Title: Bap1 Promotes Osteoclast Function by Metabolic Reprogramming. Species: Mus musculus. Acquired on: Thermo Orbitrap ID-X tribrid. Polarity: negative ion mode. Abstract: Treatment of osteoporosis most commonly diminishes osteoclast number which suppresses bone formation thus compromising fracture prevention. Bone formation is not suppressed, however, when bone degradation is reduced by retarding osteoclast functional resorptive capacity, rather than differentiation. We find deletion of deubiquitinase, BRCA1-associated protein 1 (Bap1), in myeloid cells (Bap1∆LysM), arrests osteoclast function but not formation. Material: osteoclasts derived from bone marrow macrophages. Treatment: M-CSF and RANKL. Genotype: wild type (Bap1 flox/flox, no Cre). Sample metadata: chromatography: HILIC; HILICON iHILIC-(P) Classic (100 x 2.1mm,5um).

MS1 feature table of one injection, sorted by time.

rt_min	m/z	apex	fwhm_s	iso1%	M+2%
4.25	421.234	2.0e4	17	27	36
4.25	649.301	1.9e4	9	-	-
4.25	446.234	1.8e4	9	-	-
4.25	479.190	1.7e4	9	-	-
4.25	472.278	1.2e4	9	-	-
4.25	414.200	8.7e3	12	-	-
4.25	404.179	8.2e3	12	-	-
4.25	388.184	6.2e3	33	-	-
4.25	261.076	6.0e3	17	-	-
4.25	457.211	5.8e3	38	-	-
4.25	244.130	5.6e3	9	-	-
4.25	153.030	3.4e3	7	-	-
4.25	253.942	2.7e3	10	-	-
4.28	225.099	5.5e4	12	-	-
4.28	242.078	4.6e4	10	-	-
4.28	243.062	2.2e4	12	-	-
4.28	518.228	1.3e4	10	-	-
4.28	96.971	1.0e4	16	-	-
4.28	438.211	8.4e3	9	-	-
4.28	112.999	7.7e3	80	-	-
4.28	132.946	4.8e3	45	-	-
4.31	360.123	4.8e4	9	17	-
4.31	369.178	2.1e4	14	-	-
4.31	385.257	2.1e4	17	-	-
4.31	603.263	2.0e4	7	-	-
4.31	301.128	2.0e4	9	-	-
4.31	258.110	1.9e4	9	-	-
4.31	435.213	1.6e4	9	-	-
4.31	472.242	1.6e4	9	-	-
4.31	342.096	1.4e4	7	-	-
4.31	308.137	1.3e4	9	-	-
4.31	399.236	1.1e4	9	-	-
4.31	303.075	1.1e4	9	-	-
4.31	482.709	1.0e4	7	-	-
4.31	408.178	1.0e4	10	-	-
4.31	471.190	9.5e3	10	-	-
4.31	460.205	8.9e3	10	-	-
4.31	582.252	8.4e3	7	-	-
4.31	232.925	8.1e3	12	-	-
4.31	450.177	7.7e3	9	-	-
4.31	324.120	6.7e3	12	-	-
4.31	530.259	6.6e3	12	-	-
4.31	453.236	6.6e3	9	-	-
4.31	493.231	5.9e3	16	-	-
4.31	286.912	5.7e3	19	-	-
4.31	482.675	5.3e3	9	-	-
4.31	311.912	5.1e3	26	-	-
4.31	465.187	4.5e3	12	-	-
4.31	532.302	4.5e3	17	-	-
4.31	522.252	4.2e3	10	-	-
4.31	550.277	4.1e3	14	-	-
4.31	176.961	3.8e3	31	-	-
4.31	122.025	3.7e3	33	-	-
4.31	118.041	3.5e3	10	-	-
4.31	305.072	3.4e3	9	-	-
4.34	422.193	3.8e4	9	21	-
4.34	502.198	3.2e4	7	-	-
4.34	256.094	2.7e4	7	-	-
4.34	320.065	2.6e4	9	-	-
4.34	360.177	2.2e4	7	-	-
4.34	400.184	2.2e4	12	-	-
4.34	350.109	1.8e4	10	-	-
4.34	343.068	1.7e4	9	-	-
4.34	377.168	1.3e4	9	-	-
4.34	456.178	1.2e4	7	-	-
4.34	483.221	7.8e3	7	-	-
4.34	427.139	7.6e3	12	-	-
4.34	459.209	6.8e3	9	-	-
4.34	445.205	6.1e3	12	-	-
4.34	417.179	4.8e3	34	-	-
4.34	405.155	4.3e3	10	-	-
4.34	502.252	4.3e3	9	-	-
4.34	202.079	3.1e3	22	-	-
4.37	294.110	4.4e4	12	-	-
4.37	356.182	3.9e4	14	15	-
4.37	278.091	3.7e4	12	14	31
4.37	501.232	8.9e3	14	-	-
4.37	593.258	7.9e3	7	-	-
4.37	543.279	6.1e3	10	-	-
4.37	152.996	4.9e3	16	-	-
4.37	402.208	3.9e3	12	-	-
4.37	599.281	3.2e3	19	-	-
4.40	175.072	5.7e4	5	-	-
4.40	83.025	5.3e4	48	-	-
4.40	500.309	5.2e4	10	21	-
4.40	357.250	5.0e4	24	24	-
4.40	534.294	4.1e4	9	19	25
4.40	187.038	3.5e4	12	-	-
4.40	407.206	2.6e4	10	-	-
4.40	330.086	1.3e4	10	-	-
4.40	406.140	9.7e3	7	-	-
4.40	431.161	9.7e3	7	-	-
4.40	136.863	8.9e3	29	-	-
4.40	182.057	8.4e3	9	-	-
4.40	174.964	8.0e3	36	-	-
4.40	544.261	6.8e3	14	-	-
4.40	506.287	5.7e3	17	-	-
4.40	528.260	4.8e3	14	-	-
4.40	98.974	4.7e3	41	-	-
4.40	565.310	4.4e3	7	-	-
4.40	425.125	4.0e3	7	-	-
4.43	393.227	5.3e4	28	18	35
4.43	140.976	4.1e4	21	-	-
4.43	233.078	3.5e4	7	-	-
4.43	124.007	2.6e4	9	-	-
4.43	725.418	2.6e4	9	-	-
4.43	428.288	2.5e4	14	22	-
4.43	358.173	2.4e4	7	-	-
4.43	518.739	2.2e4	7	58	-
4.43	371.230	2.1e4	10	-	-
4.43	394.150	1.6e4	7	40	-
4.43	331.126	1.6e4	7	-	-
4.43	308.125	1.4e4	12	-	-
4.43	213.046	1.3e4	9	-	-
4.43	189.035	9.4e3	14	-	-
4.43	649.340	8.8e3	7	-	-
4.43	761.391	8.5e3	7	-	-
4.43	542.263	7.9e3	10	-	-
4.43	492.271	7.4e3	15	-	-
4.43	532.216	7.3e3	7	-	-
4.43	409.204	7.0e3	12	-	-
4.43	529.336	6.6e3	22	-	-
4.43	564.291	6.5e3	14	-	-
4.43	96.922	5.8e3	41	-	-
4.43	151.061	4.9e3	7	-	-
4.43	205.075	4.8e3	36	-	-
4.43	127.943	4.7e3	12	-	-
4.43	568.276	4.3e3	17	-	-
4.46	211.049	3.9e4	9	-	-
4.46	464.265	3.3e4	14	22	29
4.46	317.146	3.0e4	9	-	-
4.46	274.105	1.8e4	7	-	-
4.46	347.157	1.7e4	7	-	-
4.46	356.157	1.6e4	14	-	-
4.46	288.120	1.4e4	7	-	-
4.46	255.110	1.3e4	10	-	-
4.46	575.332	1.0e4	9	-	-
4.46	478.280	1.0e4	28	-	-
4.46	325.151	8.5e3	10	-	-
4.46	528.247	8.5e3	10	-	-
4.46	629.293	7.4e3	10	-	-
4.46	364.151	7.2e3	10	-	-
4.46	456.294	6.9e3	12	-	-
4.46	514.252	5.7e3	15	-	-
4.46	442.304	5.0e3	22	-	-
4.46	331.480	4.5e3	17	-	-
4.46	292.213	2.7e3	12	-	-
4.48	142.973	6.0e4	21	-	-
4.48	239.059	4.5e4	12	12	31
4.48	329.146	2.5e4	15	-	-
4.48	306.131	2.3e4	9	-	-
4.48	431.215	1.9e4	15	-	-
4.48	125.946	1.2e4	22	-	-
4.48	484.242	1.1e4	12	-	-
4.48	470.226	8.7e3	22	-	-
4.48	486.221	8.4e3	19	-	-
4.48	353.123	5.8e3	22	-	-
4.48	379.173	5.7e3	9	-	-
4.48	308.102	5.3e3	7	-	-
4.48	405.214	4.0e3	10	-	-
4.48	504.296	4.0e3	10	-	-
4.51	140.976	5.0e4	9	-	-
4.51	413.204	4.9e4	9	19	-
4.51	272.125	4.5e4	10	-	-
4.51	72.943	2.8e4	24	-	-
4.51	132.030	2.2e4	7	-	-
4.51	87.973	2.0e4	19	-	-
4.51	89.970	1.3e4	22	-	-
4.51	123.949	1.2e4	19	-	-
4.51	322.152	8.9e3	7	-	-
4.51	125.097	6.2e3	9	-	-
4.51	118.992	6.0e3	41	-	-
4.51	393.202	5.8e3	9	-	-
4.51	108.920	5.7e3	28	-	-
4.51	329.482	5.2e3	17	-	-
4.51	366.143	5.2e3	12	-	-
4.51	441.191	4.9e3	9	-	-
4.51	199.970	4.7e3	10	-	-
4.51	303.980	3.7e3	9	-	-
4.54	178.051	5.6e4	62	-	-
4.54	581.293	4.9e4	9	31	-
4.54	355.073	3.7e4	7	-	-
4.54	159.045	3.4e4	7	-	-
4.54	70.946	3.3e4	15	-	-
4.54	94.925	3.1e4	45	-	-
4.54	313.152	3.0e4	9	-	-
4.54	276.120	3.0e4	10	-	-
4.54	116.035	2.8e4	58	-	-
4.54	195.976	2.7e4	24	-	-
4.54	401.204	2.3e4	9	-	-
4.54	193.979	2.2e4	19	-	-
4.54	374.139	2.2e4	10	-	-
4.54	345.141	1.7e4	9	-	-
4.54	144.970	1.7e4	21	-	-
4.54	242.078	1.7e4	9	-	-
4.54	197.973	1.5e4	21	-	-
4.54	323.113	1.4e4	12	-	-
4.54	585.252	1.3e4	7	-	-
4.54	443.215	1.1e4	12	-	-
4.54	357.225	9.5e3	20	-	-
4.54	214.028	9.1e3	33	-	-
4.54	508.254	7.9e3	10	-	-
4.54	509.226	7.0e3	10	-	-
4.54	106.923	6.9e3	14	-	-
4.54	74.940	6.6e3	24	-	-
4.54	634.323	4.0e3	9	-	-
4.57	305.081	6.0e4	7	-	-
4.57	615.262	4.0e4	7	-	-
4.57	241.060	3.5e4	7	-	-
4.57	279.099	2.8e4	7	-	-
4.57	399.188	2.6e4	9	-	-
4.57	285.121	2.5e4	7	-	-
4.57	131.046	2.3e4	9	-	-
4.57	360.177	2.2e4	9	-	-
4.57	287.125	2.0e4	9	-	-
4.57	342.096	2.0e4	5	-	-
4.57	288.778	1.9e4	36	-	-
4.57	307.128	1.9e4	7	-	-
4.57	494.275	1.7e4	12	-	-
4.57	290.099	1.7e4	7	-	-
4.57	282.086	1.1e4	15	-	-
4.57	382.173	1.0e4	10	-	-
4.57	529.262	1.0e4	12	-	-
4.57	68.996	9.9e3	33	-	-
4.57	453.210	8.9e3	17	-	-
4.57	370.173	8.7e3	21	-	-
4.57	487.216	7.5e3	12	-	-
4.57	559.274	7.4e3	14	-	-
4.57	467.226	6.5e3	9	-	-
4.57	475.216	6.3e3	7	-	-
4.57	434.189	5.3e3	10	-	-
4.57	758.387	5.1e3	7	-	-
4.57	354.985	4.8e3	12	-	-
4.60	295.106	2.5e4	5	-	-
4.60	102.020	2.5e4	41	-	-
4.60	227.104	2.3e4	7	-	-
4.60	601.356	2.3e4	7	-	-
4.60	396.188	2.1e4	7	-	-
4.60	351.131	2.1e4	8	-	-
4.60	394.162	2.0e4	7	-	-
4.60	164.012	1.8e4	29	-	-
4.60	212.023	1.7e4	7	-	-
4.60	472.278	1.6e4	8	-	-
4.60	291.210	1.5e4	39	-	-
4.60	583.347	1.4e4	12	-	-
4.60	545.257	1.4e4	10	-	-
4.60	500.236	1.2e4	7	-	-
4.60	260.089	1.2e4	7	-	-
4.60	408.178	1.1e4	8	-	-
4.60	315.131	1.1e4	17	-	-
4.60	386.168	1.1e4	10	-	-
4.60	479.226	9.9e3	10	-	-
4.60	163.025	9.2e3	8	-	-
4.60	166.009	8.8e3	21	-	-
4.60	241.119	7.9e3	14	-	-
4.60	118.051	7.4e3	60	-	-
4.60	446.189	7.3e3	17	-	-
4.60	443.189	7.2e3	10	-	-
4.60	290.776	7.0e3	19	-	-
4.60	157.050	6.7e3	53	-	-
4.60	504.232	6.7e3	12	-	-
4.60	259.120	5.7e3	12	-	-
4.60	174.986	4.9e3	46	-	-
4.60	272.089	4.7e3	15	-	-
4.63	417.199	5.8e4	8	18	-
4.63	458.226	4.3e4	7	-	-
4.63	191.020	4.2e4	5	-	-
4.63	252.076	4.2e4	5	-	-
4.63	302.136	3.7e4	15	-	-
4.63	342.142	3.3e4	7	-	-
4.63	129.019	3.1e4	8	-	-
4.63	88.004	3.1e4	20	-	-
4.63	228.099	2.6e4	5	-	-
4.63	486.294	2.5e4	10	18	-
4.63	430.194	2.2e4	8	-	-
4.63	201.088	2.0e4	5	-	-
4.63	268.071	2.0e4	7	-	-
4.63	374.168	1.8e4	10	-	-
4.63	488.236	1.6e4	8	-	-
4.63	524.248	1.4e4	8	-	-
4.63	369.118	1.2e4	7	-	-
4.63	339.107	1.2e4	7	-	-
4.63	186.083	1.0e4	8	-	-
4.63	312.131	1.0e4	7	-	-
4.63	157.098	8.6e3	8	-	-
4.63	101.072	7.0e3	10	-	-
4.63	133.052	6.3e3	27	-	-
4.63	381.141	5.8e3	12	-	-
4.63	215.092	5.8e3	7	-	-
4.63	457.205	5.7e3	14	-	-
4.63	134.061	4.3e3	31	-	-
4.63	571.271	3.9e3	17	-	-
4.65	303.131	5.5e4	8	-	-
4.65	159.041	4.5e4	5	-	-
4.65	292.115	2.9e4	5	-	-
4.65	332.146	2.8e4	7	-	-
4.65	211.001	2.6e4	5	-	-
4.65	420.174	2.5e4	7	-	-
4.65	117.019	2.5e4	55	-	-
4.65	712.379	2.4e4	7	61	-
4.65	123.902	2.4e4	15	-	-
4.65	474.220	2.3e4	7	-	-
4.65	282.121	2.1e4	7	-	-
4.65	427.183	2.0e4	7	-	-
4.65	278.635	2.0e4	5	-	-
4.65	359.157	1.7e4	8	-	-
4.65	330.142	1.5e4	7	-	-
4.65	96.971	1.5e4	8	-	-
4.65	273.109	1.5e4	8	-	-
4.65	179.055	1.2e4	10	-	-
4.65	416.179	1.1e4	14	-	-
4.65	342.167	1.1e4	8	-	-
4.65	371.103	1.1e4	7	-	-
4.65	460.205	1.0e4	7	-	-
4.65	344.157	1.0e4	15	-	-
4.65	319.126	9.1e3	12	-	-
4.65	390.163	8.0e3	8	-	-
4.65	144.030	7.5e3	10	-	-
4.65	221.601	7.4e3	8	-	-
4.65	389.168	7.1e3	19	-	-
4.65	171.066	6.7e3	34	-	-
4.65	216.036	6.7e3	14	-	-
4.65	457.222	6.4e3	8	-	-
4.65	217.108	5.5e3	12	-	-
4.65	137.024	3.4e3	17	-	-
4.68	444.210	4.0e4	12	18	-
4.68	538.216	3.6e4	7	-	-
4.68	260.109	1.7e4	7	-	-
4.68	521.226	1.6e4	5	-	-
4.68	299.136	1.4e4	10	-	-
4.68	142.051	1.3e4	48	-	-
4.68	360.152	1.2e4	10	-	-
4.68	705.374	1.2e4	7	83	-
4.68	400.256	1.1e4	10	-	-
4.68	429.199	1.0e4	15	-	-
4.68	502.198	9.5e3	8	-	-
4.68	643.376	8.6e3	10	-	-
4.68	215.056	8.3e3	7	-	-
4.68	458.299	8.0e3	19	-	-
4.68	145.051	6.8e3	70	-	-
4.68	158.082	5.9e3	87	-	-
4.71	74.025	3.3e4	15	-	-
4.71	421.246	2.1e4	8	-	-
4.71	329.219	1.5e4	10	-	-
4.71	306.076	1.4e4	14	-	-
4.71	493.593	1.3e4	7	-	-
4.71	286.177	1.0e4	10	-	-
4.71	117.030	8.9e3	5	-	-
4.71	270.812	7.8e3	36	-	-
4.71	188.068	7.5e3	15	-	-
4.71	557.342	6.4e3	9	-	-
4.71	420.145	4.9e3	9	-	-
4.71	81.046	4.6e3	43	-	-
4.71	144.067	4.5e3	49	-	-
4.71	156.067	4.5e3	34	-	-
4.74	233.097	1.6e4	9	-	-
4.74	268.105	1.5e4	9	-	-
4.74	421.723	1.5e4	9	-	-
4.74	289.115	1.4e4	15	-	-
4.74	152.019	1.0e4	9	-	-
4.74	339.142	9.3e3	7	-	-
4.74	844.456	8.4e3	7	-	-
4.74	515.320	7.0e3	20	-	-
4.74	243.117	5.8e3	7	-	-
4.74	453.678	5.5e3	9	-	-
4.74	456.210	5.4e3	9	-	-
4.74	460.259	5.0e3	9	-	-
4.74	442.278	4.5e3	12	-	-
4.74	69.009	4.2e3	26	-	-
4.74	168.050	3.6e3	24	-	-
4.77	217.030	4.8e4	15	-	-
4.77	343.235	2.3e4	10	19	-
4.77	281.249	1.9e4	31	-	-
4.77	71.014	1.6e4	15	-	-
4.77	414.272	1.4e4	12	17	-
4.77	371.241	1.1e4	10	-	-
4.77	456.294	1.0e4	17	-	-
4.77	411.189	9.9e3	9	-	-
4.77	242.052	9.1e3	12	-	-
4.77	391.210	9.1e3	15	-	-
4.77	422.684	9.1e3	9	49	-
4.77	363.670	7.2e3	10	-	-
4.77	367.105	6.8e3	10	-	-
4.77	123.056	6.0e3	31	-	-
4.77	77.014	5.6e3	24	-	-
4.77	201.077	5.4e3	14	-	-
4.77	118.041	4.7e3	44	-	-
4.77	553.262	4.7e3	7	-	-
4.77	189.077	4.6e3	12	-	-
4.77	342.682	4.1e3	7	-	-
4.77	497.212	4.0e3	10	-	-
4.77	348.087	3.9e3	7	-	-
4.80	273.121	4.2e4	9	-	-
4.80	123.902	4.0e4	15	-	-
4.80	391.571	3.2e4	10	28	-
4.80	95.980	2.8e4	24	-	-
4.80	139.984	2.3e4	7	-	-
4.80	259.105	2.2e4	14	-	-
4.80	113.024	1.7e4	12	-	-
4.80	143.035	1.7e4	20	-	-
